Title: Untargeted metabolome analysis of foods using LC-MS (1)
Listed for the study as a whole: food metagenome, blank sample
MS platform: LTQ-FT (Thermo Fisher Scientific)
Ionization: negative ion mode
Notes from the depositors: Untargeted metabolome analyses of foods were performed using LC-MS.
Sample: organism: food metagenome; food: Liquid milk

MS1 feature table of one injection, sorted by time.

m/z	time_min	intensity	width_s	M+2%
858.824	9.51	1.7e4	23	105
552.399	9.51	1.3e4	8	-
804.834	9.51	1.2e4	17	-
802.836	9.51	1.2e4	21	-
424.925	9.51	1.2e4	12	-
917.813	9.51	1.0e4	21	-
394.574	9.51	1.0e4	15	-
158.978	9.51	8.8e3	30	-
831.831	9.51	8.3e3	25	-
1353.975	9.51	7.9e3	25	-
946.807	9.51	7.0e3	15	-
810.324	9.51	7.0e3	17	-
976.799	9.51	6.8e3	22	-
672.881	9.51	6.2e3	21	-
272.960	9.51	5.2e3	23	-
968.794	9.51	5.1e3	10	-
541.894	9.51	5.0e3	22	-
1032.787	9.51	5.0e3	15	-
975.299	9.51	4.4e3	17	-
904.314	9.51	4.1e3	16	-
624.381	9.51	4.0e3	14	-
517.591	9.51	3.9e3	25	-
616.874	9.51	3.4e3	17	-
613.787	9.54	2.2e4	21	-
517.715	9.54	1.9e4	27	-
688.858	9.54	1.8e4	21	42
1124.101	9.54	1.6e4	19	-
748.638	9.54	1.5e4	25	-
556.871	9.54	1.4e4	23	63
1127.621	9.54	1.2e4	25	-
424.931	9.54	1.1e4	23	-
394.580	9.54	1.1e4	17	-
1125.858	9.54	1.0e4	25	-
405.911	9.54	1.0e4	28	-
860.324	9.54	1.0e4	21	-
832.829	9.54	9.6e3	23	-
518.834	9.54	9.1e3	27	-
982.790	9.54	8.7e3	21	-
460.345	9.54	8.6e3	26	-
696.348	9.54	8.6e3	17	-
990.278	9.54	8.4e3	21	75
1348.902	9.54	8.2e3	27	-
849.806	9.54	8.1e3	17	-
520.710	9.54	7.1e3	25	-
884.290	9.54	7.0e3	15	-
1234.706	9.54	6.6e3	17	-
1218.730	9.54	6.5e3	16	-
949.268	9.54	6.5e3	15	-
688.359	9.54	6.3e3	16	-
480.490	9.54	6.2e3	27	-
519.583	9.54	6.1e3	25	-
276.952	9.54	6.0e3	25	-
518.088	9.54	5.9e3	27	-
1129.390	9.54	5.9e3	27	-
964.783	9.54	5.7e3	17	-
963.785	9.54	5.7e3	17	-
1040.278	9.54	5.4e3	14	-
617.373	9.54	5.4e3	19	-
611.602	9.54	5.2e3	26	-
588.903	9.54	5.1e3	22	-
932.290	9.54	5.0e3	9	-
838.339	9.54	4.5e3	20	-
745.538	9.54	4.4e3	25	-
738.359	9.54	4.3e3	20	-
687.857	9.54	4.1e3	14	-
790.337	9.54	4.1e3	11	-
772.790	9.54	3.9e3	32	-
516.881	9.54	3.7e3	25	-
748.807	9.58	2.0e4	17	50
1120.603	9.58	1.7e4	25	-
519.208	9.58	1.7e4	27	-
747.085	9.58	1.6e4	23	-
535.868	9.58	1.1e4	19	-
746.347	9.58	1.0e4	17	-
867.813	9.58	8.4e3	21	-
878.763	9.58	8.4e3	15	-
1088.776	9.58	8.3e3	19	-
997.766	9.58	7.7e3	15	-
841.120	9.58	7.5e3	27	-
1121.729	9.58	7.3e3	17	-
406.906	9.58	7.2e3	19	-
1102.756	9.58	7.2e3	21	-
752.836	9.58	7.0e3	17	-
506.872	9.58	7.0e3	23	-
1118.734	9.58	6.7e3	17	-
561.631	9.58	6.3e3	25	-
751.764	9.58	6.0e3	21	-
788.839	9.58	5.9e3	18	-
732.350	9.58	5.6e3	17	-
450.502	9.58	5.6e3	27	-
686.826	9.58	5.4e3	17	-
1118.861	9.58	5.4e3	27	-
1110.291	9.58	5.0e3	15	-
796.829	9.58	4.7e3	23	-
519.958	9.58	4.5e3	25	-
911.805	9.58	4.3e3	10	-
809.824	9.58	4.2e3	15	-
768.812	9.58	4.0e3	13	-
863.820	9.58	3.9e3	17	-
517.467	9.58	3.3e3	27	-
875.802	9.61	2.2e4	19	-
614.735	9.61	2.1e4	25	-
612.643	9.61	1.9e4	27	-
967.407	9.61	1.8e4	25	-
818.813	9.61	1.3e4	19	-
634.863	9.61	1.2e4	21	-
1104.754	9.61	1.2e4	21	57
673.217	9.61	1.2e4	27	-
574.881	9.61	1.2e4	25	61
552.424	9.61	1.1e4	23	-
810.824	9.61	1.1e4	11	-
932.789	9.61	1.1e4	17	-
839.160	9.61	1.1e4	23	-
719.851	9.61	1.1e4	25	-
1380.975	9.61	1.1e4	15	-
1006.255	9.61	1.0e4	15	-
475.918	9.61	9.9e3	30	-
876.301	9.61	9.7e3	20	-
846.061	9.61	9.6e3	27	-
940.777	9.61	9.4e3	17	-
422.884	9.61	9.3e3	13	-
559.449	9.61	9.2e3	25	-
1343.870	9.61	9.2e3	23	-
762.324	9.61	9.0e3	13	-
671.961	9.61	8.9e3	21	-
868.812	9.61	8.9e3	19	-
615.786	9.61	8.7e3	25	-
174.956	9.61	8.6e3	15	-
479.850	9.61	8.5e3	23	-
926.300	9.61	8.1e3	23	-
1013.745	9.61	7.8e3	11	-
966.110	9.61	7.6e3	25	-
483.068	9.61	7.3e3	27	-
272.954	9.61	7.0e3	21	-
919.794	9.61	6.9e3	9	-
1047.767	9.61	6.8e3	21	-
476.915	9.61	6.1e3	30	-
638.859	9.61	5.9e3	15	-
1092.735	9.61	5.6e3	17	-
817.813	9.61	5.5e3	11	-
840.139	9.61	5.4e3	27	-
1090.737	9.61	5.4e3	15	-
480.170	9.61	5.2e3	27	-
564.713	9.61	5.2e3	25	-
918.311	9.61	5.1e3	25	-
984.770	9.61	5.1e3	11	-
844.078	9.61	5.0e3	27	-
749.417	9.61	4.5e3	25	-
720.813	9.61	4.3e3	13	-
805.316	9.61	4.1e3	11	-
449.377	9.61	3.5e3	17	-
562.948	9.63	2.2e4	27	-
1005.756	9.63	2.2e4	15	52
520.887	9.63	2.1e4	25	-
964.815	9.63	2.1e4	25	-
763.822	9.63	2.1e4	19	-
962.237	9.63	2.0e4	25	-
750.198	9.63	1.9e4	27	-
846.808	9.63	1.9e4	19	76
989.779	9.63	1.8e4	17	-
562.069	9.63	1.7e4	27	-
1004.755	9.63	1.7e4	17	-
959.673	9.63	1.7e4	25	-
789.172	9.63	1.7e4	17	-
561.193	9.63	1.6e4	27	-
677.015	9.63	1.6e4	25	-
419.891	9.63	1.6e4	22	-
560.320	9.63	1.5e4	27	-
862.785	9.63	1.3e4	17	75
552.431	9.63	1.2e4	7	-
536.862	9.63	1.2e4	22	-
675.744	9.63	1.2e4	27	-
610.565	9.63	1.2e4	27	-
1122.349	9.63	1.2e4	25	-
481.132	9.63	1.1e4	27	-
847.056	9.63	1.1e4	27	-
563.829	9.63	1.1e4	27	-
424.947	9.63	1.0e4	11	-
884.789	9.63	9.9e3	21	-
158.978	9.63	9.8e3	19	-
1104.823	9.63	9.2e3	11	-
674.478	9.63	8.3e3	25	-
482.098	9.63	8.1e3	27	-
977.763	9.63	8.0e3	17	-
622.846	9.63	8.0e3	26	-
613.687	9.63	7.8e3	27	-
927.282	9.63	7.7e3	9	-
650.840	9.63	7.7e3	19	-
982.291	9.63	7.6e3	17	-
808.757	9.63	7.4e3	13	-
960.785	9.63	7.4e3	25	108
666.816	9.63	7.0e3	9	-
924.801	9.63	7.0e3	19	-
1055.754	9.63	7.0e3	13	-
1250.684	9.63	6.9e3	7	-
826.302	9.63	6.9e3	13	-
696.846	9.63	6.9e3	21	-
460.359	9.63	6.8e3	11	-
748.327	9.63	6.7e3	13	-
562.508	9.63	6.5e3	27	-
482.421	9.63	6.4e3	32	-
689.358	9.63	6.4e3	23	-
517.343	9.63	6.3e3	27	-
845.069	9.63	6.2e3	30	-
1062.743	9.63	6.2e3	15	-
769.313	9.63	6.2e3	9	-
875.302	9.63	5.9e3	13	-
639.856	9.63	5.7e3	17	-
1134.710	9.63	5.7e3	11	104
1076.758	9.63	5.6e3	19	-
862.308	9.63	5.5e3	11	-
500.906	9.63	5.5e3	21	-
368.287	9.63	5.4e3	11	-
883.291	9.63	5.4e3	9	-
854.317	9.63	5.3e3	21	-
481.776	9.63	4.9e3	25	-
747.860	9.63	4.3e3	27	-
960.953	9.63	4.3e3	30	-
670.848	9.63	3.7e3	27	-
520.961	9.63	3.7e3	27	-
690.521	9.66	2.4e4	13	-
504.875	9.66	2.4e4	21	-
289.935	9.66	2.3e4	26	-
678.801	9.66	2.2e4	15	-
552.414	9.66	1.7e4	9	-
789.162	9.66	1.7e4	30	-
906.756	9.66	1.5e4	13	48
988.778	9.66	1.5e4	17	-
1120.732	9.66	1.5e4	13	-
1020.731	9.66	1.5e4	13	53
424.940	9.66	1.4e4	21	-
394.587	9.66	1.4e4	23	-
704.835	9.66	1.4e4	19	-
564.824	9.66	1.3e4	15	-
460.353	9.66	1.0e4	11	-
502.196	9.66	1.0e4	12	-
174.955	9.66	9.5e3	26	-
761.325	9.66	9.1e3	15	-
978.762	9.66	8.5e3	11	-
518.461	9.66	8.3e3	25	-
948.766	9.66	8.1e3	13	55
780.794	9.66	8.1e3	15	-
483.717	9.66	7.9e3	27	-
560.756	9.66	7.9e3	27	-
976.764	9.66	7.8e3	15	-
552.839	9.66	7.5e3	13	-
834.789	9.66	7.1e3	11	-
922.732	9.66	7.0e3	11	-
703.836	9.66	6.4e3	15	-
892.278	9.66	5.5e3	9	-
480.811	9.66	5.4e3	27	-
650.807	9.66	5.2e3	5	-
695.848	9.66	5.1e3	19	-
442.893	9.66	4.9e3	27	-
520.334	9.66	4.7e3	27	-
520.209	9.66	4.6e3	30	-
516.231	9.66	4.3e3	25	-
451.067	9.66	3.9e3	25	-
750.980	9.66	3.8e3	30	-
490.895	9.69	1.0e4	30	-
638.822	9.69	4.5e3	13	-
519.839	9.76	2.1e3	10	-
1061.302	9.89	5.1e3	20	-
1142.326	9.89	2.3e3	22	-
625.178	10.01	4.1e3	18	-
549.199	10.07	2.1e3	25	-
469.199	10.13	1.1e4	22	-
455.184	10.13	2.5e3	22	-
402.196	10.19	2.0e3	29	-
387.111	10.25	2.7e3	25	-
348.892	10.38	8.1e3	9	-
613.793	10.38	2.8e3	18	-
520.905	10.47	2.3e4	15	-
588.890	10.47	1.9e4	17	-
690.505	10.47	1.1e4	19	-
656.876	10.47	9.0e3	13	-
892.780	10.51	2.0e4	14	-
808.821	10.51	1.6e4	17	-
876.806	10.51	7.0e3	11	-
402.904	10.51	6.4e3	17	-
798.788	10.51	5.9e3	10	-
1060.697	10.55	2.0e4	17	-
814.762	10.55	1.9e4	14	-
662.817	10.55	1.8e4	14	-
738.790	10.55	1.8e4	14	-
628.824	10.55	1.6e4	17	-
848.755	10.55	1.5e4	12	-
594.831	10.55	1.2e4	12	-
806.776	10.55	1.2e4	14	-
586.845	10.55	1.1e4	12	-
764.795	10.55	1.1e4	12	-
1000.698	10.55	1.0e4	12	-
960.765	10.55	9.3e3	14	-
654.830	10.55	8.9e3	14	-
644.798	10.59	2.2e4	14	-
670.804	10.59	2.2e4	12	-
822.748	10.59	2.0e4	14	-
780.769	10.59	1.9e4	14	-
974.693	10.59	1.5e4	12	-
424.944	10.59	1.5e4	9	-
1144.656	10.59	1.3e4	12	-
933.712	10.59	1.2e4	12	-
696.810	10.59	1.2e4	17	-
730.803	10.59	1.2e4	12	-
1244.588	10.59	1.1e4	12	-
1162.628	10.59	1.1e4	14	-
967.706	10.59	1.0e4	12	-
1312.569	10.59	1.0e4	12	-
502.205	10.59	1.0e4	7	-
180.972	10.59	1.0e4	17	-
1118.650	10.59	8.2e3	14	-
830.735	10.63	2.3e4	14	-
948.686	10.63	2.2e4	12	46
1160.629	10.63	2.1e4	14	-
906.707	10.63	2.1e4	12	-
838.722	10.63	2.1e4	12	-
679.790	10.63	2.0e4	12	-
1016.671	10.63	2.0e4	12	-
914.694	10.63	2.0e4	12	-
610.805	10.63	1.9e4	14	-
602.818	10.63	1.8e4	17	-
898.721	10.63	1.5e4	14	-
366.865	10.63	1.4e4	16	-
350.891	10.63	1.4e4	19	-
1228.613	10.63	1.4e4	12	-
1085.656	10.63	1.3e4	9	-
1084.655	10.63	1.1e4	9	-
1075.624	10.63	1.1e4	9	-
808.724	10.63	1.1e4	14	-
1260.561	10.63	1.1e4	9	-
1034.690	10.63	1.0e4	12	-
1328.545	10.63	9.3e3	12	-
180.972	10.63	8.7e3	16	-
552.434	10.67	2.4e4	18	-
1004.593	10.67	2.2e4	7	-
618.791	10.67	2.2e4	9	-
1072.578	10.67	2.2e4	9	-
1192.573	10.67	2.2e4	9	-
1033.643	10.67	2.2e4	9	-
702.751	10.67	2.1e4	9	-
999.652	10.67	2.1e4	9	-
965.660	10.67	2.1e4	7	-
964.660	10.67	2.1e4	7	-
1110.614	10.67	1.9e4	12	-
1140.564	10.67	1.9e4	12	-
1032.644	10.67	1.8e4	9	-
923.680	10.67	1.7e4	12	-
922.680	10.67	1.7e4	9	-
1101.628	10.67	1.7e4	9	-
779.722	10.67	1.6e4	9	-
1006.592	10.67	1.6e4	7	-
1059.650	10.67	1.6e4	9	-
930.666	10.67	1.4e4	9	-
296.880	10.67	1.3e4	18	-
892.684	10.67	1.1e4	9	-
618.744	10.67	9.7e3	14	-
824.698	10.67	8.5e3	9	-
876.710	10.67	6.3e3	14	-
920.706	10.71	1.7e4	16	-
534.785	10.71	1.3e4	12	-
896.642	10.75	2.3e4	15	-
1032.612	10.75	2.0e4	13	-
728.722	10.75	1.9e4	17	-
1130.545	10.75	1.8e4	15	-
694.778	10.75	1.4e4	11	-
1016.640	10.75	1.4e4	15	-
954.834	10.75	7.3e3	21	-
474.848	10.78	2.3e4	13	-
592.753	10.78	2.1e4	15	-
766.627	10.78	1.9e4	11	-
1058.500	10.78	1.8e4	9	-
886.625	10.78	1.4e4	11	-
1118.855	10.78	8.7e3	21	-
747.858	10.78	6.1e3	21	-
848.588	10.82	2.3e4	11	-
834.611	10.82	2.2e4	9	-
868.652	10.82	2.2e4	9	-
990.515	10.82	1.9e4	9	-
666.694	10.82	1.9e4	9	-
598.709	10.82	1.9e4	13	-
932.546	10.82	1.8e4	9	-
902.597	10.82	1.7e4	9	-
524.767	10.82	1.6e4	11	-
1042.526	10.82	1.6e4	9	-
850.586	10.82	1.5e4	9	-
564.715	10.82	1.5e4	16	-
248.907	10.82	1.4e4	11	-
264.881	10.82	9.8e3	11	-
1000.532	10.86	2.4e4	11	-
912.616	10.86	2.3e4	13	-
302.837	10.86	1.8e4	11	-
1068.516	10.86	1.5e4	9	-
1054.542	10.86	1.2e4	9	-
440.808	10.86	1.2e4	9	-
254.915	10.86	1.2e4	9	-
644.764	10.86	1.1e4	13	-
1016.506	10.86	9.7e3	11	-
744.697	10.89	2.4e4	17	-
1078.533	10.89	2.2e4	17	-
1114.572	10.89	2.1e4	15	-
